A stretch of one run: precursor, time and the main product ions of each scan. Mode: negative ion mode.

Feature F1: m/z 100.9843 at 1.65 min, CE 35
peaks = {51.8951: 19, 56.9945: 100, 58.0286: 41, 60.9918: 50, 74.9924: 36, 84.9499: 22}

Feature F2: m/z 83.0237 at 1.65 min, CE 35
peaks = {66.9580: 53, 83.0238: 100}

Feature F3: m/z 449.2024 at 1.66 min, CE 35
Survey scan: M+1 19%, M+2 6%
peaks = {81.0333: 18, 83.0490: 100, 96.9589: 3, 127.0389: 4, 145.0496: 8, 233.1027: 32, 449.2037: 14}

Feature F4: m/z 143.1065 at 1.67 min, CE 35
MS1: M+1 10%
peaks = {76.9900: 1, 99.9246: 7, 143.1068: 100}

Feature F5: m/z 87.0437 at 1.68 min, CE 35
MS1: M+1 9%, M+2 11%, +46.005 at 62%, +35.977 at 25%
peaks = {66.8934: 3, 87.0439: 100}

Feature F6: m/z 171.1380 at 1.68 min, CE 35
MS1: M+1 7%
peaks = {59.0125: 2, 65.0132: 3, 81.0446: 1, 83.0491: 1, 84.9156: 1, 89.0131: 1, 90.9567: 1, 96.9589: 3, 105.0446: 2, 107.0126: 2, 127.0188: 2, 127.0752: 1, 127.1117: 2, 129.0446: 1, 130.0401: 2, 144.0557: 4, 152.9983: 3, 153.0907: 1, 167.8314: 1, 171.1382: 100}

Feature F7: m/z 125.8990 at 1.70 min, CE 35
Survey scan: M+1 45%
peaks = {58.6849: 4, 60.0189: 4, 66.2490: 5, 69.1695: 4, 69.5267: 4, 76.0894: 4, 82.5497: 4, 102.3805: 3, 111.4575: 4, 123.6765: 5, 125.8987: 100}

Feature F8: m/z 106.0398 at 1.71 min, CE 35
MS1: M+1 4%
peaks = {59.9953: 4, 64.0180: 10, 65.0132: 16, 79.9902: 2, 106.0398: 100}

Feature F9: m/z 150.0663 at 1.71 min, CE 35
peaks = {50.9329: 7, 54.9776: 7, 56.0263: 7, 58.0286: 11, 65.0132: 17, 67.0289: 100, 76.1117: 8, 81.0445: 32, 82.0285: 16, 82.0397: 8, 91.0289: 44, 108.0443: 13, 108.0555: 92, 109.0396: 64, 110.0473: 13, 123.0189: 16, 123.0553: 9, 136.0155: 8, 146.1707: 7, 150.0667: 57}

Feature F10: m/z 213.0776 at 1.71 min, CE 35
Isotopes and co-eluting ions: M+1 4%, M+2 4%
peaks = {63.9612: 10, 64.9690: 21, 65.9684: 1, 66.9648: 1, 92.0493: 2, 93.0527: 3, 136.0426: 3, 137.0463: 2, 141.0006: 3, 142.0040: 5, 146.0966: 1, 147.0998: 7, 148.1119: 1, 149.1155: 12, 156.0115: 1, 157.0153: 2, 213.0780: 100}

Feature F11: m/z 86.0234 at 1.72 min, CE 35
peaks = {54.9740: 8, 60.0829: 8, 86.0235: 100}

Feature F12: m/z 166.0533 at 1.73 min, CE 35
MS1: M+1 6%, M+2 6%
peaks = {79.9561: 47, 80.9639: 3, 166.0534: 100}

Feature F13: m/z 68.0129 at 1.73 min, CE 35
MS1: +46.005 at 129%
peaks = {50.0024: 35, 59.7490: 1, 65.9974: 3, 66.4922: 1, 68.0129: 100}

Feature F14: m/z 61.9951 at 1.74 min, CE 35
peaks = {60.9919: 1, 61.9871: 100, 61.9951: 27}

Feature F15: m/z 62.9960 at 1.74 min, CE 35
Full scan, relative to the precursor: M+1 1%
peaks = {62.9961: 100}

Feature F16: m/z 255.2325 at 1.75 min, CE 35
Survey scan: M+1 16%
peaks = {255.0684: 1, 255.2327: 100}

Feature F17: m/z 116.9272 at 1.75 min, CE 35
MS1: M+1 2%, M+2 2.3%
peaks = {90.0084: 1, 99.9245: 21, 116.9273: 100}

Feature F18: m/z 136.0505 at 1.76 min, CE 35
peaks = {63.9612: 35, 65.0134: 44, 65.9973: 41, 66.0086: 38, 78.9769: 34, 106.0400: 28, 107.8755: 25, 118.0399: 49, 136.0508: 100}

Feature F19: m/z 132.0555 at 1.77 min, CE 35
peaks = {50.0024: 5, 62.9698: 4, 64.0181: 9, 65.0087: 4, 65.0133: 19, 67.0289: 65, 68.9594: 4, 71.0845: 4, 71.9337: 4, 74.0474: 4, 77.0133: 6, 81.0446: 18, 83.9749: 4, 91.0289: 95, 93.0002: 7, 105.0447: 27, 118.0640: 4, 132.0556: 100}

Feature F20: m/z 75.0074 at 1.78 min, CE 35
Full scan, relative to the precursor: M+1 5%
peaks = {56.6192: 5, 59.9660: 15, 61.0504: 4, 69.1510: 4, 75.0075: 100}

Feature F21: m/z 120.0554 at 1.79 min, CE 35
peaks = {58.9204: 1, 61.9870: 3, 65.0133: 3, 65.9973: 2, 79.0289: 3, 92.0243: 2, 93.0333: 2, 93.0444: 2, 120.0556: 100}

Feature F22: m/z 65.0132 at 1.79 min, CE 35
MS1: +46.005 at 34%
peaks = {64.0054: 2, 64.9689: 2, 65.0132: 100}

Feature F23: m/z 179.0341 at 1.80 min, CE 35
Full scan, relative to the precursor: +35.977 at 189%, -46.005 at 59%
peaks = {56.9946: 3, 78.9179: 3, 79.9562: 3, 80.9156: 2, 93.0333: 9, 96.9589: 5, 107.0491: 10, 135.0441: 100, 135.0805: 24, 138.9095: 7, 156.9201: 15, 179.0342: 34}

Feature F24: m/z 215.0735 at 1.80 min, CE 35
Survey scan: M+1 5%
peaks = {59.0126: 1, 65.9570: 11, 66.9648: 24, 92.0493: 3, 93.0527: 4, 105.0544: 1, 109.0283: 1, 125.0959: 1, 138.0385: 3, 139.0418: 2, 142.9962: 4, 143.9996: 5, 144.0080: 5, 147.0997: 8, 149.1155: 14, 158.0073: 2, 159.0103: 3, 169.1590: 1, 171.0191: 1, 171.0805: 1, 197.1540: 1, 215.0734: 100}

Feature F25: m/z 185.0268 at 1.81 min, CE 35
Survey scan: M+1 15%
peaks = {59.0126: 1, 65.0132: 1, 79.9561: 11, 80.9639: 2, 97.0646: 1, 103.9859: 1, 108.0204: 2, 113.0196: 3, 113.0963: 1, 120.9476: 1, 121.0646: 6, 123.0802: 1, 141.0909: 2, 141.1274: 2, 157.0095: 1, 167.1063: 1, 170.0034: 5, 185.0270: 100}

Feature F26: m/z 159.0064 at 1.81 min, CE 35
peaks = {65.0133: 23, 70.9925: 8, 75.0039: 83, 78.9176: 80, 93.0000: 23, 93.0526: 8, 95.0101: 100, 106.0398: 19, 113.0031: 31, 113.0960: 58, 115.0165: 10, 115.0754: 9, 118.0400: 14, 118.9409: 28, 118.9938: 14, 119.0098: 17, 119.0479: 9, 132.0556: 29, 133.0096: 92, 139.0001: 55, 139.0193: 10, 159.0062: 13}

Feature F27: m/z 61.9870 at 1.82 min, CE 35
peaks = {61.9871: 100, 61.9951: 27}

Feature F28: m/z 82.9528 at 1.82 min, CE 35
peaks = {66.9579: 6, 82.9528: 100}

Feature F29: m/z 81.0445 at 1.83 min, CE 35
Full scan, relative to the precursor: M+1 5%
peaks = {64.0180: 5, 65.0133: 18, 81.0446: 100}

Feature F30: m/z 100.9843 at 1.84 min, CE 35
peaks = {56.9946: 100, 58.0286: 35, 60.9919: 54, 74.9927: 34}

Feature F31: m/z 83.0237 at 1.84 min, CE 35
peaks = {66.9580: 75, 83.0238: 100}

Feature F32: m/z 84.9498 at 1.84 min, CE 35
peaks = {68.9550: 6, 84.9499: 100}

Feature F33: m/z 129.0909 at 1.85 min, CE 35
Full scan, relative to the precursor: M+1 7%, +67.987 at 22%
peaks = {58.9592: 2, 116.8476: 2, 129.0909: 100}

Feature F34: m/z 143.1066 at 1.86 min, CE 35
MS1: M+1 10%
peaks = {64.0581: 1, 64.0710: 1, 76.9901: 1, 99.9246: 5, 105.9882: 1, 113.0191: 1, 143.1067: 100}

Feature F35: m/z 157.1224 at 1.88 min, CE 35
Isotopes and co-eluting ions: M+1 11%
peaks = {65.0132: 1, 74.9925: 1, 78.9720: 1, 79.9561: 1, 79.9798: 2, 89.0132: 1, 90.9702: 7, 91.0290: 1, 92.0493: 10, 92.9970: 1, 93.0134: 4, 93.0527: 21, 111.0240: 2, 113.0196: 23, 113.0595: 1, 113.0961: 1, 115.0288: 1, 116.9274: 1, 130.0400: 6, 131.0352: 1, 135.9673: 1, 157.1225: 100}

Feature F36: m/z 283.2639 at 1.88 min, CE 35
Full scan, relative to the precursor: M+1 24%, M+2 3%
peaks = {283.1346: 1, 283.1933: 1, 283.2642: 100}

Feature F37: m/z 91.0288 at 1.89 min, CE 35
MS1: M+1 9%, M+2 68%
peaks = {50.0024: 25, 51.0774: 1, 53.9094: 1, 58.9542: 1, 59.0126: 1, 59.9661: 3, 64.0053: 1, 64.0164: 1, 64.0179: 5, 65.0133: 2, 70.9426: 1, 74.9895: 18, 75.9609: 1, 91.0289: 100}

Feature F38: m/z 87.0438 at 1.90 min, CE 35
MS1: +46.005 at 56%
peaks = {50.2089: 3, 50.3684: 3, 52.0399: 3, 55.3842: 3, 59.3177: 3, 66.4261: 3, 84.6518: 4, 87.0439: 100}

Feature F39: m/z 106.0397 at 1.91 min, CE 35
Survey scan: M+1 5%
peaks = {59.9952: 2, 64.0180: 9, 65.0132: 15, 79.0289: 1, 106.0398: 100}

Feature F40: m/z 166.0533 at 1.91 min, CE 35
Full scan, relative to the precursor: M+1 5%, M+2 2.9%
peaks = {79.9561: 49, 80.9639: 4, 166.0534: 100}

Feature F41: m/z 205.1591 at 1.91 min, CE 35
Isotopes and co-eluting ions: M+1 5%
peaks = {56.9946: 4, 59.9841: 1, 79.9561: 1, 161.0232: 2, 161.0600: 2, 161.0961: 1, 166.0534: 3, 189.1279: 1, 205.1592: 100}

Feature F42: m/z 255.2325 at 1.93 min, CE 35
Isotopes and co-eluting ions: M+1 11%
peaks = {255.1237: 1, 255.2328: 100}

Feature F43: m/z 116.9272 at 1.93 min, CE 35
peaks = {73.0282: 1, 90.0085: 1, 99.9245: 20, 116.9273: 100}

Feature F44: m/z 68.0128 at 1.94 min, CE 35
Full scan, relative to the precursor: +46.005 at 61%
peaks = {50.0024: 39, 53.9825: 1, 61.0088: 1, 65.9973: 3, 68.0129: 100}

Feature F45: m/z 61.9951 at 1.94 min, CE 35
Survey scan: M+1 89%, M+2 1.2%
peaks = {61.9872: 100, 61.9952: 30}

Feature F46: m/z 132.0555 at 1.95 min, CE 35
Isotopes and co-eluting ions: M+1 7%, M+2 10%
peaks = {50.0025: 4, 64.0180: 5, 65.0133: 21, 67.0289: 67, 69.0732: 5, 77.0132: 5, 81.0445: 20, 91.0289: 100, 92.9446: 4, 93.0001: 6, 105.0446: 30, 132.0556: 91}

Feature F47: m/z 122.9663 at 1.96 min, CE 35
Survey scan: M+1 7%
peaks = {56.9946: 33, 58.0286: 12, 59.9841: 9, 64.0181: 8, 65.0132: 11, 69.0618: 6, 72.0683: 6, 72.0833: 7, 81.0446: 100, 82.0286: 29, 82.9529: 9, 96.0442: 7, 111.0460: 5}

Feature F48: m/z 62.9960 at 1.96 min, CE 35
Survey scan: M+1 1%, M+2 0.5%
peaks = {62.9961: 100}

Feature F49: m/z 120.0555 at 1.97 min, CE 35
peaks = {61.9872: 2, 65.0132: 3, 75.9309: 1, 79.0289: 5, 92.9813: 1, 106.9704: 2, 108.0040: 2, 120.0555: 100}

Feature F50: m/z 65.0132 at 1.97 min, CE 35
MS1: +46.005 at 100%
peaks = {64.0055: 2, 64.9690: 1, 65.0133: 100}

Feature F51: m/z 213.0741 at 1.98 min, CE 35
peaks = {63.9612: 10, 64.9690: 20, 65.9684: 1, 66.9648: 1, 92.0493: 3, 93.0526: 4, 136.0427: 3, 137.0464: 2, 141.0005: 3, 142.0041: 5, 146.0967: 1, 147.0998: 8, 148.1121: 1, 149.1155: 11, 156.0114: 2, 157.0151: 2, 213.0779: 100}

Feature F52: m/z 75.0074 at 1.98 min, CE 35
peaks = {54.0892: 4, 59.6546: 4, 59.9660: 18, 63.5483: 4, 63.8956: 4, 69.1690: 4, 72.1212: 4, 72.2473: 4, 73.0284: 4, 75.0075: 100}

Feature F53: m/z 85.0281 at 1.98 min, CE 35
peaks = {68.9551: 100, 85.0283: 34}

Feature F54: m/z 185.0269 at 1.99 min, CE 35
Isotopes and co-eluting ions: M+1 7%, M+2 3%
peaks = {65.0132: 1, 79.9561: 10, 80.9639: 4, 87.0075: 1, 97.0645: 1, 113.0196: 1, 121.0647: 7, 123.0803: 1, 141.0909: 1, 170.0033: 2, 185.0270: 100}

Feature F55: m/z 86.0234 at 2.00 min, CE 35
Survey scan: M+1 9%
peaks = {50.0745: 8, 55.0119: 8, 75.0609: 9, 86.0235: 100}

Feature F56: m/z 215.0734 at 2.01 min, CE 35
peaks = {59.0126: 1, 64.9690: 1, 65.9570: 11, 66.9648: 24, 92.0494: 2, 93.0527: 4, 125.0961: 1, 135.0093: 2, 138.0385: 2, 139.0419: 2, 142.9963: 4, 143.9998: 4, 144.0078: 5, 147.0998: 10, 149.1155: 13, 158.0073: 2, 159.0111: 3, 171.0194: 1, 171.1020: 1, 184.9641: 2, 199.9875: 3, 215.0736: 100}

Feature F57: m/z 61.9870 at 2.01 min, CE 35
peaks = {60.9919: 1, 61.9871: 100, 61.9951: 29}

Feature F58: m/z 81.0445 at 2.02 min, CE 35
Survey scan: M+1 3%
peaks = {64.0180: 5, 65.0133: 19, 81.0446: 100}

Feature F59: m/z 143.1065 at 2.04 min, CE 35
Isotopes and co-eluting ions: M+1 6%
peaks = {76.9901: 3, 99.0569: 1, 99.9246: 11, 101.0706: 1, 143.1067: 100}

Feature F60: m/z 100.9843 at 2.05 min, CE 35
peaks = {56.9945: 100, 58.0285: 31, 60.9919: 58, 74.9926: 33, 84.9498: 23}

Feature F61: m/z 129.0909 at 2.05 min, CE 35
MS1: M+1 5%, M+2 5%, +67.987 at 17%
peaks = {65.0133: 3, 78.9705: 2, 92.0706: 2, 129.0911: 100}

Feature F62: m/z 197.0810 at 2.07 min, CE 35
peaks = {55.9647: 5, 59.0126: 14, 116.9338: 6, 125.0394: 7, 153.0911: 100, 156.9076: 12, 162.0738: 6, 167.1068: 13, 179.1069: 9, 184.8371: 6, 197.0813: 77}

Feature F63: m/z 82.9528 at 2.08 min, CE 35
peaks = {66.9580: 5, 82.9529: 100}

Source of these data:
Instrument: Q Exactive
Study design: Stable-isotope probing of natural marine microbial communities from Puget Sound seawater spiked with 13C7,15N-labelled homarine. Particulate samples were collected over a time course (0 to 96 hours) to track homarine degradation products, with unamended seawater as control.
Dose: 90 nM
Method: HILIC negative mode DDA
Treatment: 13C7,15N-labelled homarine
Material: marine particulate matter on filter
Latitude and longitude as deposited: 48.15 N, 123.01 W
Time: 12 hours
Setting: Puget Sound seawater, 8 m depth, summer
Dataset: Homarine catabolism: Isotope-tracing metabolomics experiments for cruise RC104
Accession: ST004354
